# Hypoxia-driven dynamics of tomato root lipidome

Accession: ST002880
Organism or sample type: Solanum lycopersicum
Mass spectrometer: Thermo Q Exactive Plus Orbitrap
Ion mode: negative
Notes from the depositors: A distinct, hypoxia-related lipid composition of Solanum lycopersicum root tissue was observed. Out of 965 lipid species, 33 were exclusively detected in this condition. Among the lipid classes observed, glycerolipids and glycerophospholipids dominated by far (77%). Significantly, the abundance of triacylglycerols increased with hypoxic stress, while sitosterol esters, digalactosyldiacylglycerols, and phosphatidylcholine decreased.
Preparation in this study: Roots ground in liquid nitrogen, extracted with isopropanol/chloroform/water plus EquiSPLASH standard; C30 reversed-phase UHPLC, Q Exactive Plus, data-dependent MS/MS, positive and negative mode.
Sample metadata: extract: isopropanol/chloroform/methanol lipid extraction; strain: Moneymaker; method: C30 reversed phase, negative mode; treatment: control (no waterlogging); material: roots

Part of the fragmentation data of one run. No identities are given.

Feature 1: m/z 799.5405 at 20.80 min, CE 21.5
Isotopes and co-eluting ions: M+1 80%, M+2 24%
163.032, 7 / 158.974, 100 / 115.919, 48 / 100.932, 19

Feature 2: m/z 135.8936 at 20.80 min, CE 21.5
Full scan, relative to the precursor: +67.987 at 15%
135.894, 100 / 109.890, 3 / 93.033, 5 / 73.889, 3

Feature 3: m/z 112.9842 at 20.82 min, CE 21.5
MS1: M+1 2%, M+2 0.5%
112.984, 10 / 68.994, 100

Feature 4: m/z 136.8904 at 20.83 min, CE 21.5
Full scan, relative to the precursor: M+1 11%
136.891, 100 / 104.958, 1 / 93.033, 12

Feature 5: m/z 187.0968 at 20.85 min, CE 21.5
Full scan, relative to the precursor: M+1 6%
187.097, 100 / 169.086, 2 / 159.893, 11 / 158.892, 9 / 143.898, 8 / 142.897, 5 / 126.099, 2 / 125.096, 46

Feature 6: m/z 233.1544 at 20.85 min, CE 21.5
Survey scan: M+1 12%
233.154, 100 / 200.938, 1 / 183.911, 1 / 176.941, 1 / 159.065, 2 / 138.866, 1 / 120.052, 1 / 97.064, 1 / 83.049, 1

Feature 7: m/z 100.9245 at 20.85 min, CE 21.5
101.023, 1 / 100.966, 1 / 100.932, 100 / 100.925, 35 / 100.902, 1 / 99.924, 32

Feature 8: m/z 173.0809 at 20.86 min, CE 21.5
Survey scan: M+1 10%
173.081, 100 / 129.878, 3 / 129.091, 4 / 116.927, 6 / 115.919, 4 / 112.084, 3 / 111.080, 62 / 99.924, 4 / 59.012, 4

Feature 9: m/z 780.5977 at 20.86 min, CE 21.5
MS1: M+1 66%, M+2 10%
112.984, 100 / 68.994, 11

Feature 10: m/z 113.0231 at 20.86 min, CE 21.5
68.994, 100

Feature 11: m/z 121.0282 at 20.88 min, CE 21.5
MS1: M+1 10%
121.028, 100 / 94.028, 7 / 59.972, 2

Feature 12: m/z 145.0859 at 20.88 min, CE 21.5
145.086, 5 / 116.927, 4 / 116.919, 10 / 115.919, 100 / 101.059, 6 / 100.932, 39 / 99.924, 4 / 83.049, 6

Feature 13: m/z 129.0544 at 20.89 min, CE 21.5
129.054, 27 / 101.023, 49 / 99.924, 63 / 85.028, 100

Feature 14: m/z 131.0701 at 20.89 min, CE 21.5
131.070, 56 / 113.925, 100 / 113.023, 14 / 99.924, 35 / 87.044, 71 / 85.064, 32 / 83.984, 6 / 75.956, 6 / 69.033, 6 / 61.031, 6

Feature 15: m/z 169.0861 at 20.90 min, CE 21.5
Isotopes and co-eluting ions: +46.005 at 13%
169.086, 47 / 125.096, 100 / 125.059, 14 / 123.080, 5 / 97.064, 9 / 71.049, 15

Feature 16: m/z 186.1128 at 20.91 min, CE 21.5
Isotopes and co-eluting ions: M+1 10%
186.113, 100 / 158.892, 12 / 142.897, 5 / 142.094, 3 / 125.096, 56

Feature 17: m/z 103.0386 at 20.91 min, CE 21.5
103.039, 41 / 100.924, 13 / 59.049, 24 / 59.012, 7 / 57.033, 100

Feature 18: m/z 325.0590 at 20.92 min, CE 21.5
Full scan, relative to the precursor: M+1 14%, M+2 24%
325.059, 100 / 163.032, 16 / 162.025, 31 / 105.903, 2

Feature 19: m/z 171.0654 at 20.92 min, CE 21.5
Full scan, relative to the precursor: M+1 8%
171.065, 44 / 127.111, 16 / 127.075, 100 / 125.096, 6 / 111.080, 7 / 109.065, 10 / 83.048, 6

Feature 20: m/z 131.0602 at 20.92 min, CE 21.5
131.060, 100 / 113.925, 39 / 113.023, 4 / 99.924, 10 / 87.044, 29 / 85.064, 12 / 68.979, 86

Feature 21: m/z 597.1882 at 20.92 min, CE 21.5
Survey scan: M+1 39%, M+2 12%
158.975, 100 / 145.180, 5 / 115.919, 48 / 112.984, 11 / 100.932, 21

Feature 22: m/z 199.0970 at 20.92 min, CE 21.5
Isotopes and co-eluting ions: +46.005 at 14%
199.097, 100 / 166.890, 21 / 156.894, 38 / 155.107, 85 / 155.070, 15 / 154.895, 16 / 150.823, 14 / 137.096, 17 / 110.942, 30 / 96.925, 23 / 59.012, 11

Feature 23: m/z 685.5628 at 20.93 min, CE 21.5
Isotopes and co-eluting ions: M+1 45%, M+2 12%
472.824, 20 / 410.520, 18 / 204.349, 17 / 134.462, 18 / 103.143, 19 / 82.838, 17 / 80.251, 17 / 76.945, 16 / 70.577, 100 / 66.507, 16 / 64.781, 15

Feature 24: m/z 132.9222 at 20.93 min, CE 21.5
132.922, 20 / 116.919, 5 / 115.919, 100 / 100.932, 6

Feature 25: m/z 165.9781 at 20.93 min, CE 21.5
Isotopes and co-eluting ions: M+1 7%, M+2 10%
165.978, 100 / 134.006, 1 / 57.974, 1

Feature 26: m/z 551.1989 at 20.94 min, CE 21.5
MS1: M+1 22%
112.984, 100 / 68.994, 12

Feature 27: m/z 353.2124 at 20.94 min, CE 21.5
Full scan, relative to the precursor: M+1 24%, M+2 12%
353.212, 100 / 165.808, 2 / 69.031, 26 / 69.027, 22

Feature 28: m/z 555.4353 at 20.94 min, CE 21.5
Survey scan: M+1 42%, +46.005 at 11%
555.435, 100 / 527.438, 9 / 403.294, 2 / 343.908, 2 / 174.095, 2 / 163.033, 14

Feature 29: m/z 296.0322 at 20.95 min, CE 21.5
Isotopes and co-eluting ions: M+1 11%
296.230, 15 / 296.185, 13 / 296.032, 100 / 295.228, 23

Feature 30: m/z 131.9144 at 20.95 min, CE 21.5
115.919, 100 / 100.932, 6 / 99.925, 8

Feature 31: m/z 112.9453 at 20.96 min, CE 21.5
68.994, 100

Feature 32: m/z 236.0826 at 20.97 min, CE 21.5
236.083, 23 / 178.040, 100 / 176.024, 88 / 174.009, 27 / 162.892, 11 / 145.930, 14 / 135.906, 10 / 107.925, 12 / 103.919, 31 / 96.929, 10 / 91.930, 32

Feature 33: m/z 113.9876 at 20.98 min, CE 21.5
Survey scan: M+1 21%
113.988, 18 / 97.930, 9 / 70.890, 6 / 69.998, 90 / 68.994, 100 / 59.049, 5

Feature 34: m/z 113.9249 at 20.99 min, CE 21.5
113.925, 85 / 97.930, 8 / 69.998, 87 / 68.994, 100 / 59.049, 5

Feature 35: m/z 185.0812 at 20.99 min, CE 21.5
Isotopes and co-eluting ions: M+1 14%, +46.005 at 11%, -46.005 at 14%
185.081, 71 / 156.894, 97 / 141.091, 100 / 141.055, 6 / 140.899, 58 / 125.096, 24 / 123.080, 13 / 116.927, 7 / 112.984, 5 / 102.004, 6 / 57.962, 5

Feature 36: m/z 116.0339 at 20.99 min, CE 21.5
100.924, 4 / 99.924, 100 / 73.028, 5 / 70.048, 13

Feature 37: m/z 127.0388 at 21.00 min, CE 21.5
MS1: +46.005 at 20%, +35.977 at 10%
127.039, 86 / 117.154, 32 / 110.960, 30 / 84.080, 29 / 83.049, 72 / 71.000, 100 / 70.996, 67

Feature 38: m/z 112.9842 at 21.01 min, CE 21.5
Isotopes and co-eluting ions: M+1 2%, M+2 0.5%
112.984, 9 / 68.994, 100

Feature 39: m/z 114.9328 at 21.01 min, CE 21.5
114.933, 100 / 99.924, 58 / 97.930, 8 / 71.048, 3 / 68.994, 34

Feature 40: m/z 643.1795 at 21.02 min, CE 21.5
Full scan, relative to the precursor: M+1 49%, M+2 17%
158.975, 100 / 115.919, 45 / 100.932, 17

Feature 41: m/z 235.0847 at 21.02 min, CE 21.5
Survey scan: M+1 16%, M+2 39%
203.943, 20 / 202.940, 77 / 178.040, 35 / 176.024, 24 / 173.011, 34 / 146.959, 73 / 145.016, 100 / 128.984, 42 / 106.927, 26 / 103.919, 24 / 102.932, 30 / 90.932, 73

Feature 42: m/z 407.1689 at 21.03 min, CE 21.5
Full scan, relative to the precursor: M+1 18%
354.777, 7 / 301.018, 8 / 112.984, 100 / 96.080, 7 / 71.017, 35 / 60.020, 6

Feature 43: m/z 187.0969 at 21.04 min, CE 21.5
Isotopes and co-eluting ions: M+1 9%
187.097, 100 / 159.893, 19 / 158.892, 14 / 143.898, 13 / 142.897, 6 / 126.099, 3 / 125.096, 49 / 99.924, 2

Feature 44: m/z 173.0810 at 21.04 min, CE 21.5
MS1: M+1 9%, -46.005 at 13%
173.081, 100 / 129.878, 6 / 129.091, 5 / 129.054, 3 / 127.111, 2 / 116.927, 9 / 115.919, 5 / 112.084, 3 / 111.080, 55 / 99.924, 9 / 59.012, 6

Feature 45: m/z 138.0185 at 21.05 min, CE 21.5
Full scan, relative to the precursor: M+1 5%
138.018, 100 / 111.007, 2 / 108.020, 8 / 90.045, 2

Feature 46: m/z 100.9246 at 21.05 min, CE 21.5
101.023, 1 / 100.965, 1 / 100.932, 100 / 100.925, 35 / 100.903, 1 / 100.897, 1 / 99.924, 32

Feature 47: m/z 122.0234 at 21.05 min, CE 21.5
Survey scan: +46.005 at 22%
122.024, 100 / 94.028, 37 / 71.910, 5 / 69.073, 21 / 69.069, 84

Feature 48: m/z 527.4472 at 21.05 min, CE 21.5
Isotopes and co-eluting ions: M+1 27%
527.447, 100 / 512.990, 1 / 435.807, 1 / 261.044, 1 / 219.203, 3 / 148.137, 1

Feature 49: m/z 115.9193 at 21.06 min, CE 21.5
115.919, 100 / 99.924, 11

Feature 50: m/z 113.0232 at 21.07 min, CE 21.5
68.994, 100

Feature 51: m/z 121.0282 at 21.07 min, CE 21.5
121.028, 100 / 118.038, 2 / 94.028, 5 / 92.972, 2 / 51.018, 2
